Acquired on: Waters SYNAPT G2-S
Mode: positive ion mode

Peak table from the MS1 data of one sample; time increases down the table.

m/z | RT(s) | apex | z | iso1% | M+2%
114.084 | 796 | 3.8e2 | - | - | -
201.108 | 796 | 3.3e2 | - | - | -
659.507 | 796 | 2.9e2 | - | - | -
656.554 | 798 | 5.0e2 | 1 | 54 | -
220.115 | 798 | 3.9e2 | - | - | -
275.163 | 798 | 2.6e2 | - | - | -
675.534 | 800 | 5.0e2 | - | - | -
367.266 | 800 | 3.9e2 | - | - | -
399.330 | 800 | 2.8e2 | - | - | -
451.181 | 802 | 4.1e2 | - | - | -
785.310 | 802 | 4.0e2 | - | - | -
584.491 | 804 | 4.7e2 | - | - | -
295.202 | 804 | 3.9e2 | - | - | -
172.128 | 804 | 2.7e2 | - | - | -
250.176 | 806 | 4.5e2 | - | - | -
947.763 | 806 | 3.9e2 | - | - | -
665.029 | 809 | 4.6e2 | - | - | -
228.120 | 809 | 4.3e2 | - | - | -
703.523 | 809 | 4.2e2 | - | - | -
459.278 | 809 | 3.6e2 | - | - | -
112.088 | 809 | 3.5e2 | - | - | -
234.168 | 809 | 3.2e2 | - | - | -
150.080 | 809 | 3.1e2 | - | - | -
110.076 | 809 | 2.9e2 | - | - | -
259.163 | 809 | 2.6e2 | - | - | -
670.585 | 811 | 4.6e2 | - | - | -
169.103 | 811 | 3.8e2 | - | - | -
577.389 | 811 | 3.7e2 | - | - | -
483.372 | 811 | 3.5e2 | - | - | -
745.620 | 811 | 3.5e2 | - | - | -
159.061 | 811 | 3.1e2 | - | - | -
535.355 | 813 | 4.8e2 | - | - | -
614.505 | 813 | 4.3e2 | - | - | -
233.074 | 813 | 4.2e2 | - | - | -
519.380 | 813 | 3.7e2 | - | - | -
661.525 | 813 | 3.7e2 | - | - | -
249.180 | 813 | 3.5e2 | - | - | -
698.616 | 813 | 3.4e2 | - | - | -
467.236 | 813 | 3.2e2 | - | - | -
199.093 | 813 | 2.7e2 | - | - | -
597.102 | 815 | 4.4e2 | - | - | -
127.080 | 815 | 4.0e2 | - | - | -
192.143 | 815 | 4.0e2 | - | - | -
748.579 | 815 | 3.7e2 | - | - | -
149.088 | 815 | 3.1e2 | - | - | -
203.100 | 817 | 4.6e2 | - | - | -
113.084 | 817 | 3.7e2 | - | - | -
350.256 | 817 | 3.4e2 | - | - | -
199.176 | 817 | 2.9e2 | - | - | -
752.604 | 819 | 4.3e2 | - | - | -
523.352 | 819 | 3.7e2 | - | - | -
205.115 | 819 | 3.6e2 | - | - | -
538.176 | 819 | 2.9e2 | - | - | -
511.410 | 819 | 2.4e2 | - | - | -
154.128 | 823 | 4.8e2 | - | - | -
133.070 | 823 | 4.7e2 | - | - | -
275.163 | 823 | 4.5e2 | - | - | -
209.150 | 823 | 3.4e2 | - | - | -
676.548 | 823 | 2.9e2 | - | - | -
220.153 | 824 | 4.1e2 | - | - | -
197.125 | 824 | 3.9e2 | - | - | -
402.363 | 824 | 3.5e2 | - | - | -
396.214 | 824 | 2.9e2 | - | - | -
685.228 | 826 | 4.9e2 | - | - | -
445.398 | 826 | 4.5e2 | - | - | -
121.057 | 826 | 4.0e2 | - | - | -
789.636 | 826 | 3.4e2 | - | - | -
194.100 | 826 | 3.2e2 | - | - | -
209.099 | 828 | 5.0e2 | - | - | -
81.037 | 828 | 4.8e2 | - | - | -
191.088 | 828 | 4.2e2 | - | - | -
225.108 | 828 | 4.1e2 | - | - | -
535.265 | 828 | 3.8e2 | - | - | -
147.086 | 828 | 2.2e2 | - | - | -
411.317 | 830 | 4.0e2 | - | - | -
707.525 | 830 | 3.7e2 | - | - | -
156.127 | 830 | 3.1e2 | - | - | -
702.555 | 830 | 2.1e2 | - | - | -
136.068 | 834 | 4.8e2 | - | - | -
160.081 | 834 | 4.7e2 | - | - | -
241.117 | 834 | 4.6e2 | - | - | -
113.101 | 834 | 4.5e2 | - | - | -
479.279 | 834 | 4.2e2 | - | - | -
221.147 | 834 | 4.2e2 | - | - | -
150.073 | 834 | 4.1e2 | - | - | -
469.362 | 834 | 3.9e2 | - | - | -
208.116 | 834 | 3.8e2 | - | - | -
279.157 | 834 | 3.8e2 | - | - | -
96.073 | 834 | 3.8e2 | - | - | -
177.072 | 834 | 3.7e2 | - | - | -
162.073 | 834 | 3.7e2 | - | - | -
205.102 | 834 | 3.5e2 | - | - | -
255.133 | 834 | 3.4e2 | - | - | -
227.102 | 834 | 3.3e2 | - | - | -
222.168 | 834 | 3.1e2 | - | - | -
139.117 | 836 | 4.5e2 | - | - | -
126.059 | 836 | 4.4e2 | - | - | -
203.125 | 836 | 4.2e2 | - | - | -
664.474 | 836 | 4.0e2 | - | - | -
479.285 | 836 | 3.6e2 | - | - | -
150.061 | 836 | 3.5e2 | - | - | -
174.072 | 838 | 4.6e2 | - | - | -
313.274 | 838 | 4.3e2 | - | - | -
703.569 | 838 | 4.1e2 | - | - | -
138.060 | 838 | 4.0e2 | - | - | -
745.571 | 838 | 3.9e2 | - | - | -
147.073 | 840 | 4.3e2 | - | - | -
351.101 | 840 | 3.7e2 | - | - | -
654.624 | 840 | 3.2e2 | - | - | -
233.073 | 840 | 3.1e2 | - | - | -
749.559 | 840 | 2.5e2 | - | - | -
703.482 | 842 | 4.1e2 | - | - | -
135.085 | 842 | 4.0e2 | - | - | -
620.528 | 842 | 3.9e2 | - | - | -
686.223 | 842 | 3.8e2 | - | - | -
789.638 | 842 | 3.4e2 | - | - | -
192.142 | 842 | 3.3e2 | - | - | -
402.362 | 842 | 3.2e2 | - | - | -
341.201 | 842 | 3.2e2 | - | - | -
164.095 | 842 | 3.1e2 | - | - | -
763.601 | 842 | 2.7e2 | - | - | -
152.076 | 844 | 4.9e2 | - | - | -
552.521 | 844 | 3.9e2 | - | - | -
841.331 | 844 | 3.7e2 | - | - | -
490.224 | 844 | 3.2e2 | - | - | -
174.142 | 844 | 3.2e2 | - | - | -
731.605 | 844 | 3.1e2 | - | - | -
313.214 | 844 | 3.0e2 | - | - | -
283.079 | 844 | 2.9e2 | - | - | -
931.781 | 847 | 4.5e2 | - | - | -
256.262 | 847 | 3.8e2 | - | - | -
367.264 | 847 | 3.5e2 | - | - | -
176.099 | 849 | 5.0e2 | - | - | -
735.543 | 849 | 4.8e2 | - | - | -
273.166 | 849 | 4.4e2 | - | - | -
733.598 | 849 | 3.1e2 | - | - | -
167.088 | 851 | 5.0e2 | - | - | -
705.494 | 851 | 4.3e2 | - | - | -
703.570 | 851 | 4.1e2 | - | - | -
526.403 | 851 | 4.1e2 | - | - | -
195.120 | 851 | 3.4e2 | - | - | -
232.151 | 851 | 3.2e2 | - | - | -
607.379 | 853 | 4.9e2 | - | - | -
592.147 | 853 | 4.2e2 | - | - | -
335.125 | 853 | 4.0e2 | - | - | -
495.255 | 853 | 3.5e2 | - | - | -
247.163 | 853 | 3.3e2 | - | - | -
203.099 | 853 | 2.6e2 | - | - | -
365.208 | 854 | 4.5e2 | - | - | -
220.152 | 854 | 4.0e2 | - | - | -
824.351 | 854 | 3.9e2 | - | - | -
114.084 | 854 | 3.6e2 | - | - | -
704.580 | 854 | 3.4e2 | - | - | -
671.583 | 854 | 3.3e2 | - | - | -
759.580 | 854 | 3.3e2 | - | - | -
311.295 | 854 | 2.9e2 | - | - | -
427.288 | 856 | 4.6e2 | - | - | -
977.841 | 856 | 4.3e2 | - | - | -
905.755 | 856 | 4.3e2 | - | - | -
718.532 | 856 | 4.0e2 | - | - | -
172.128 | 856 | 3.1e2 | - | - | -
169.141 | 858 | 4.2e2 | - | - | -
745.560 | 858 | 4.2e2 | - | - | -
476.177 | 858 | 4.1e2 | - | - | -
906.765 | 858 | 4.1e2 | - | - | -
199.144 | 858 | 2.9e2 | - | - | -
701.433 | 858 | 2.9e2 | - | - | -
399.331 | 858 | 2.7e2 | - | - | -
775.623 | 858 | 2.5e2 | - | - | -
703.577 | 861 | 4.5e2 | - | - | -
200.859 | 861 | 4.5e2 | - | - | -
213.109 | 861 | 4.0e2 | - | - | -
327.079 | 861 | 3.9e2 | - | - | -
789.627 | 861 | 3.7e2 | - | - | -
146.992 | 861 | 3.7e2 | - | - | -
691.542 | 861 | 3.3e2 | - | - | -
577.219 | 861 | 3.0e2 | - | - | -
679.429 | 861 | 2.3e2 | - | - | -
150.971 | 863 | 4.4e2 | - | - | -
731.549 | 863 | 4.2e2 | - | - | -
281.099 | 863 | 3.2e2 | - | - | -
787.621 | 863 | 3.0e2 | - | - | -
1022.269 | 863 | 2.6e2 | - | - | -
371.230 | 863 | 2.5e2 | - | - | -
793.549 | 863 | 2.3e2 | - | - | -
565.396 | 864 | 3.8e2 | - | - | -
381.182 | 864 | 3.5e2 | - | - | -
947.239 | 864 | 3.4e2 | - | - | -
707.522 | 864 | 3.3e2 | - | - | -
946.240 | 864 | 3.3e2 | - | - | -
601.468 | 864 | 3.3e2 | - | - | -
677.531 | 864 | 3.3e2 | - | - | -
975.807 | 865 | 4.1e2 | - | - | -
775.605 | 865 | 4.0e2 | 1 | 76 | -
485.308 | 865 | 3.2e2 | - | - | -
166.945 | 865 | 2.3e2 | - | - | -
335.128 | 866 | 5.0e2 | - | - | -
600.465 | 866 | 5.0e2 | - | - | -
394.880 | 866 | 4.7e2 | - | - | -
226.948 | 866 | 4.0e2 | - | - | -
483.380 | 866 | 3.9e2 | - | - | -
603.538 | 866 | 3.9e2 | - | - | -
993.814 | 866 | 3.7e2 | - | - | -
773.555 | 866 | 3.5e2 | - | - | -
184.885 | 866 | 2.8e2 | - | - | -
945.240 | 868 | 4.2e2 | - | - | -
136.069 | 868 | 3.2e2 | - | - | -
164.077 | 868 | 3.0e2 | - | - | -
471.299 | 868 | 3.0e2 | - | - | -
797.658 | 868 | 2.8e2 | - | - | -
219.133 | 869 | 4.8e2 | - | - | -
523.489 | 869 | 4.6e2 | - | - | -
195.119 | 869 | 3.1e2 | - | - | -
196.151 | 871 | 4.2e2 | - | - | -
221.147 | 871 | 2.4e2 | - | - | -
184.981 | 876 | 4.2e2 | - | - | -
140.980 | 876 | 4.1e2 | - | - | -
125.965 | 876 | 4.0e2 | - | - | -
128.951 | 876 | 3.7e2 | - | - | -
133.969 | 878 | 4.5e2 | - | - | -
503.217 | 880 | 4.6e2 | - | - | -
149.947 | 880 | 1.9e2 | - | - | -
138.955 | 882 | 3.1e2 | - | - | -
157.998 | 885 | 4.5e2 | - | - | -
160.944 | 889 | 4.6e2 | - | - | -
267.901 | 891 | 1.3e2 | - | - | -
197.125 | 892 | 3.6e2 | - | - | -
199.145 | 892 | 3.4e2 | - | - | -
